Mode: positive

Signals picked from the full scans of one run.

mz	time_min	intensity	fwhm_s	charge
145.933	0.17	3.8e1	4	-
186.956	0.32	3.6e1	4	-
130.969	0.42	4.4e1	5	-
186.960	0.43	3.7e1	9	-
145.932	0.55	4.4e1	14	-
112.112	0.68	6.2e1	3	-
129.140	0.69	6.5e1	5	-
105.005	0.71	6.4e1	3	-
670.841	0.71	5.5e1	3	-
132.999	0.71	5.3e1	4	-
658.863	0.71	5.0e1	3	-
263.936	0.72	1.3e2	3	-
411.922	0.72	1.2e2	3	-
312.917	0.72	1.2e2	4	-
654.862	0.72	1.1e2	2	-
525.905	0.72	1.1e2	3	-
643.881	0.72	1.0e2	3	-
655.861	0.72	9.4e1	3	-
296.946	0.72	9.2e1	2	-
542.881	0.72	8.9e1	2	-
428.899	0.72	8.0e1	3	-
527.896	0.72	8.0e1	3	-
269.952	0.72	7.6e1	4	-
123.042	0.72	7.5e1	4	-
400.910	0.72	6.8e1	3	-
541.885	0.72	6.7e1	3	-
415.871	0.72	6.3e1	4	-
610.890	0.72	5.2e1	4	-
151.954	0.72	5.0e1	4	-
496.907	0.72	5.0e1	3	-
672.834	0.72	4.9e1	2	-
297.946	0.72	4.8e1	3	-
671.837	0.72	4.6e1	3	-
770.845	0.72	4.5e1	3	-
216.953	0.72	4.5e1	3	-
116.987	0.72	4.3e1	4	-
239.966	0.72	4.1e1	4	-
497.904	0.72	3.9e1	2	-
526.902	0.73	1.1e2	3	-
110.266	0.73	9.2e1	3	-
398.904	0.73	8.6e1	3	-
100.026	0.73	8.2e1	4	-
149.956	0.73	7.4e1	4	-
214.917	0.73	6.7e1	5	-
110.313	0.73	6.5e1	3	-
129.024	0.73	5.3e1	3	-
284.928	0.73	3.9e1	3	-
152.039	0.73	3.8e1	4	-
270.949	0.74	8.1e1	3	-
294.847	0.78	9.8e1	2	-
988.414	0.80	1.3e2	2	-
196.049	0.82	1.3e2	2	-
222.031	0.82	1.0e2	3	-
719.615	0.83	8.7e1	2	-
512.730	0.84	1.1e2	2	-
477.751	0.84	8.2e1	2	-
176.894	0.85	5.0e1	4	-
331.098	0.85	4.4e1	2	-
336.951	0.85	4.1e1	3	-
105.112	0.85	1.2e2	4	-
312.828	0.85	5.3e1	3	-
388.909	0.85	4.4e1	3	-
446.760	0.86	1.3e2	4	-
252.975	0.86	7.4e1	2	-
102.056	0.86	7.0e1	4	-
120.067	0.86	3.8e1	4	-
189.136	0.87	4.6e1	3	-
301.045	0.88	6.4e1	3	-
797.092	0.91	1.1e2	4	-
448.166	0.91	1.0e2	3	-
263.087	0.91	9.9e1	4	-
475.177	0.91	9.6e1	4	-
225.019	0.91	4.5e1	4	-
157.015	0.91	4.2e1	10	-
106.052	0.91	3.9e1	6	-
476.165	0.92	1.2e2	2	-
667.130	0.92	1.2e2	2	-
145.051	0.92	1.1e2	4	-
774.097	0.92	1.1e2	3	-
659.089	0.92	1.0e2	3	-
299.103	0.92	1.0e2	3	-
660.145	0.92	9.9e1	4	-
360.147	0.92	9.7e1	3	-
427.097	0.92	9.3e1	4	-
544.139	0.92	9.3e1	3	-
1087.161	0.92	8.6e1	3	-
320.039	0.92	8.4e1	3	-
365.100	0.92	8.1e1	3	-
1001.215	0.92	6.3e1	2	-
141.020	0.92	6.2e1	2	-
462.178	0.92	6.2e1	3	-
134.048	0.92	5.2e1	7	-
189.044	0.92	5.0e1	3	-
416.011	0.92	4.4e1	2	-
379.063	0.92	3.8e1	6	-
798.080	0.93	8.6e1	4	-
842.076	0.93	8.1e1	3	-
133.061	0.93	8.1e1	9	-
958.148	0.93	7.0e1	3	-
744.086	0.93	6.7e1	4	-
163.061	0.93	6.5e1	3	-
552.164	0.93	5.9e1	4	-
683.141	0.93	5.8e1	3	-
1141.191	0.93	4.8e1	3	-
203.152	0.93	4.7e1	3	-
115.040	0.93	4.6e1	3	-
249.042	0.93	3.5e1	6	-
143.033	0.94	4.3e1	7	-
517.004	0.95	1.2e2	6	-
761.055	0.95	8.2e1	3	-
770.077	0.95	4.8e1	4	-
615.173	0.96	1.0e2	3	-
340.082	0.96	7.9e1	4	-
162.023	0.96	5.7e1	5	-
384.008	0.97	1.3e2	2	-
347.050	0.97	1.2e2	4	-
763.051	0.97	4.4e1	4	-
691.096	0.97	3.6e1	3	-
824.096	0.97	4.7e1	5	-
589.894	0.98	5.0e1	4	-
174.893	0.98	4.0e1	6	-
365.108	1.01	3.7e1	7	-
133.059	1.03	3.6e1	8	-
230.992	1.03	7.5e1	14	-
261.035	1.05	5.7e1	4	-
495.017	1.06	7.0e1	9	1
230.989	1.07	8.3e1	4	-
336.052	1.08	7.4e1	6	-
303.027	1.08	3.9e1	8	-
431.972	1.09	7.4e1	7	-
430.967	1.14	4.5e1	3	-
543.135	1.23	7.4e1	3	-
131.037	1.24	4.1e1	10	-
177.040	1.25	8.5e1	4	-
175.120	1.25	6.6e1	6	-
229.952	1.25	4.3e1	4	-
131.033	1.25	3.9e1	7	-
157.018	1.25	3.7e1	15	-
141.019	1.26	9.5e1	4	-
129.019	1.26	3.6e1	6	-
256.081	1.28	1.2e2	2	-
124.039	1.29	1.1e2	3	-
461.992	1.32	1.3e2	3	-
499.953	1.32	6.0e1	3	-
184.029	1.32	5.5e1	3	-
130.088	1.33	1.3e2	5	-
731.118	1.33	4.6e1	3	-
348.069	1.33	1.3e2	3	-
302.131	1.33	6.1e1	3	-
115.040	1.33	4.5e1	3	-
219.099	1.33	4.4e1	3	-
205.033	1.33	4.3e1	4	-
175.117	1.34	4.2e1	5	-
307.078	1.34	3.6e1	4	-
128.954	1.36	4.2e1	5	-
175.119	1.37	4.6e1	11	-
263.014	1.38	5.5e1	7	-
277.033	1.40	1.1e2	17	-
311.091	1.44	4.8e1	5	-
133.032	1.45	1.1e2	7	-
346.049	1.45	9.0e1	6	-
158.963	1.45	6.3e1	9	-
291.062	1.46	5.0e1	5	-
180.053	1.47	4.9e1	8	-
669.099	1.48	5.8e1	8	-
290.082	1.48	4.7e1	8	-
308.596	1.49	1.2e2	4	-
668.091	1.49	6.8e1	8	-
669.091	1.49	6.2e1	4	-
362.009	1.49	5.5e1	5	-
291.066	1.49	5.0e1	5	1
361.002	1.49	4.8e1	8	-
251.069	1.50	7.1e1	8	-
181.048	1.50	3.9e1	8	-
158.961	1.51	6.1e1	5	-
542.069	1.54	5.6e1	6	-
428.033	1.54	5.3e1	5	-
123.056	1.54	4.8e1	4	-
524.055	1.55	5.9e1	5	-
139.008	1.57	3.6e1	5	-
129.020	1.57	3.6e1	9	-
141.960	1.58	1.1e2	89	-
196.043	1.59	4.2e1	6	-
196.050	1.61	3.6e1	6	-
256.963	1.64	5.2e1	6	-
277.031	1.64	4.9e1	4	-
228.966	1.68	7.9e1	5	-
211.965	1.68	7.3e1	9	-
326.965	1.69	5.4e1	8	-
502.115	1.76	4.5e1	4	-
270.096	1.80	6.7e1	4	-
158.003	1.80	5.8e1	11	-
158.962	1.84	9.0e1	21	-
470.107	1.86	8.3e1	3	1
482.102	1.86	5.3e1	6	-
309.029	1.86	4.5e1	4	-
349.088	1.87	3.9e1	6	-
667.082	1.88	5.0e1	4	-
130.050	1.89	1.2e2	4	1
312.131	1.89	9.9e1	3	-
538.128	1.89	9.6e1	3	-
298.568	1.89	7.4e1	4	-
241.157	1.89	7.2e1	8	-
275.564	1.89	5.8e1	5	-
409.085	1.89	5.5e1	4	-
319.064	1.89	3.6e1	2	-
136.076	1.90	1.0e2	5	-
166.067	1.90	6.1e1	5	1
696.242	1.90	5.5e1	3	-
123.044	1.90	4.0e1	6	-
147.044	1.90	3.6e1	6	-
332.136	1.92	9.5e1	4	-
166.072	1.92	8.1e1	4	1
113.023	1.92	4.3e1	3	-
247.128	1.92	4.2e1	3	-
241.153	1.93	7.7e1	8	-
414.164	1.94	6.9e1	4	-
286.093	1.96	5.5e1	5	-
176.038	1.97	5.6e1	6	-
138.092	1.99	9.5e1	6	-
412.162	2.00	6.2e1	5	-
186.958	2.00	4.8e1	16	-
187.053	2.01	3.5e1	3	-
473.211	2.02	1.2e2	4	1
164.075	2.03	6.1e1	4	-
152.055	2.03	3.7e1	5	-
116.071	2.04	5.1e1	4	-
133.106	2.07	6.4e1	5	-
392.113	2.07	4.1e1	5	-
374.087	2.09	4.6e1	5	-
130.968	2.10	6.4e1	24	1
345.133	2.11	7.8e1	4	-
186.958	2.13	4.9e1	20	-
229.153	2.17	4.6e1	6	-
286.093	2.19	1.0e2	4	-
291.083	2.19	4.7e1	6	-
306.039	2.19	3.5e1	3	-
275.108	2.20	4.3e1	6	-
306.098	2.25	5.5e1	4	-
254.159	2.27	3.5e1	4	-
323.064	2.28	7.2e1	5	-
541.137	2.30	6.9e1	7	-
286.140	2.32	1.0e2	5	-
534.137	2.32	3.7e1	4	-
128.952	2.33	6.4e1	64	-
178.127	2.33	3.7e1	4	-
325.134	2.35	4.4e1	3	-
174.093	2.35	3.6e1	4	-
146.061	2.36	1.3e2	4	-
403.117	2.36	1.1e2	4	-
224.077	2.36	6.6e1	5	-
191.035	2.39	6.0e1	3	-
271.075	2.39	3.7e1	6	-
568.170	2.40	4.2e1	3	-
192.065	2.42	1.0e2	3	1
530.150	2.42	6.7e1	3	-
343.045	2.43	3.9e1	3	-
357.994	2.44	5.7e1	4	-
138.056	2.45	1.0e2	4	-
125.023	2.45	6.2e1	3	-
247.131	2.46	7.4e1	2	-
508.151	2.50	5.0e1	3	-
327.049	2.51	6.3e1	5	-
127.040	2.52	1.3e2	4	-
311.075	2.52	8.6e1	5	-
223.052	2.52	5.4e1	8	-
313.055	2.52	5.1e1	2	-
109.027	2.52	4.3e1	5	-
432.004	2.53	8.7e1	4	-
385.108	2.53	7.9e1	6	-
148.025	2.53	7.1e1	3	-
460.960	2.53	3.6e1	7	-
380.999	2.54	1.2e2	5	1
328.086	2.54	1.1e2	6	-
461.965	2.54	1.1e2	3	1
118.032	2.54	7.9e1	4	-
167.091	2.56	1.3e2	4	-
178.049	2.56	4.8e1	4	-
121.085	2.56	1.0e2	3	-
131.049	2.56	5.6e1	4	-
149.059	2.56	3.7e1	3	-
394.198	2.59	5.8e1	2	-
130.009	2.61	4.4e1	32	-
344.093	2.61	3.9e1	5	-
365.194	2.62	5.9e1	6	1
112.076	2.62	5.0e1	6	-
134.063	2.62	4.5e1	4	-
111.024	2.62	4.2e1	4	-
373.041	2.62	3.8e1	5	-
342.116	2.64	6.8e1	3	-
195.122	2.65	6.4e1	3	-
312.128	2.66	9.3e1	3	-
127.039	2.66	5.8e1	3	-
231.050	2.67	7.2e1	3	-
344.103	2.67	5.8e1	3	-
162.055	2.68	7.6e1	3	-
186.959	2.69	6.0e1	21	-
130.967	2.71	7.6e1	72	-
770.188	2.74	7.8e1	3	-
225.080	2.74	4.5e1	3	-
228.048	2.74	3.7e1	4	-
253.065	2.76	8.7e1	3	-
516.224	2.78	5.1e1	7	-
794.121	2.82	9.8e1	3	-
879.244	2.82	9.5e1	3	-
1012.121	2.82	7.1e1	3	-
536.025	2.82	6.9e1	4	-
438.102	2.82	5.2e1	3	-
518.052	2.82	4.8e1	4	-
292.009	2.82	4.0e1	5	-
959.204	2.82	3.8e1	2	-
170.100	2.83	1.0e2	3	-
535.033	2.83	6.5e1	3	-
424.108	2.83	5.4e1	4	-
174.970	2.83	4.8e1	3	-
504.063	2.83	4.5e1	4	-
220.084	2.84	5.7e1	5	-
414.026	2.86	4.6e1	2	-
355.114	2.86	7.2e1	3	-
319.129	2.88	9.0e1	3	-
193.145	2.90	1.2e2	3	-
130.009	2.93	4.4e1	23	-
746.240	2.95	4.5e1	2	-
284.992	2.98	6.0e1	4	-
434.011	2.98	9.2e1	3	-
244.980	2.98	4.6e1	4	-
285.993	2.99	5.5e1	3	-
621.301	2.99	3.5e1	2	-
310.161	3.01	7.7e1	4	2
277.101	3.03	4.3e1	2	-
130.065	3.03	4.2e1	3	-
102.014	3.04	4.5e1	42	-
298.094	3.07	7.7e1	4	-
471.197	3.07	3.5e1	4	-
477.985	3.07	3.5e1	3	-
395.016	3.08	8.8e1	3	-
180.052	3.08	8.5e1	3	-
446.016	3.08	7.0e1	4	-
324.095	3.08	6.9e1	4	-
162.040	3.08	5.9e1	3	-
158.003	3.09	9.8e1	85	-
268.104	3.10	9.2e1	3	-
191.110	3.10	5.8e1	2	-
111.020	3.10	3.8e1	24	-
111.018	3.11	3.7e1	13	-
392.154	3.13	6.9e1	5	-
334.035	3.15	1.1e2	4	-
117.091	3.15	8.8e1	2	-
349.108	3.15	5.2e1	4	-
332.027	3.15	4.3e1	4	-
229.156	3.15	4.1e1	8	-
113.964	3.17	1.3e2	86	-
459.213	3.18	6.4e1	3	-
155.034	3.19	1.2e2	3	-
339.988	3.19	9.6e1	2	-
137.023	3.19	5.8e1	3	-
459.205	3.19	4.9e1	3	-
378.202	3.19	3.6e1	2	-
423.049	3.20	4.2e1	3	-
413.142	3.21	1.3e2	3	-
111.022	3.23	4.1e1	7	-
146.062	3.24	5.4e1	3	-
186.956	3.26	5.2e1	6	-
452.119	3.31	1.1e2	6	-
550.038	3.31	1.0e2	7	-
532.071	3.31	9.4e1	3	-
1044.164	3.31	9.0e1	4	-
438.124	3.31	8.8e1	5	-
306.029	3.31	8.1e1	2	-
516.098	3.31	4.6e1	2	-
234.100	3.32	1.2e2	7	-
1504.310	3.32	1.2e2	3	-
1506.295	3.32	8.0e1	3	1
1025.193	3.32	7.8e1	4	-
961.197	3.32	7.7e1	4	1
929.260	3.32	4.8e1	3	-
1046.155	3.32	4.1e1	3	-
1241.283	3.32	3.9e1	3	-
136.112	3.33	1.2e2	4	-
186.122	3.33	1.1e2	4	-
1975.460	3.33	1.1e2	2	-
1688.429	3.33	1.0e2	2	-
615.283	3.33	9.3e1	4	-
1497.372	3.33	8.7e1	3	-
1688.921	3.33	8.7e1	2	-
436.149	3.33	8.3e1	6	-
1538.255	3.33	6.7e1	4	-
1453.300	3.33	5.7e1	3	-
1480.849	3.33	5.5e1	2	-
134.096	3.33	4.3e1	3	-
154.122	3.33	3.9e1	3	-
396.151	3.33	1.1e2	3	-
202.474	3.33	9.7e1	3	-
576.211	3.33	9.6e1	4	-
1850.447	3.33	6.4e1	2	-
202.535	3.33	4.7e1	2	-
1714.390	3.33	4.3e1	3	1
894.216	3.34	1.0e2	3	-
1489.230	3.34	9.3e1	3	-
697.229	3.34	4.3e1	3	-
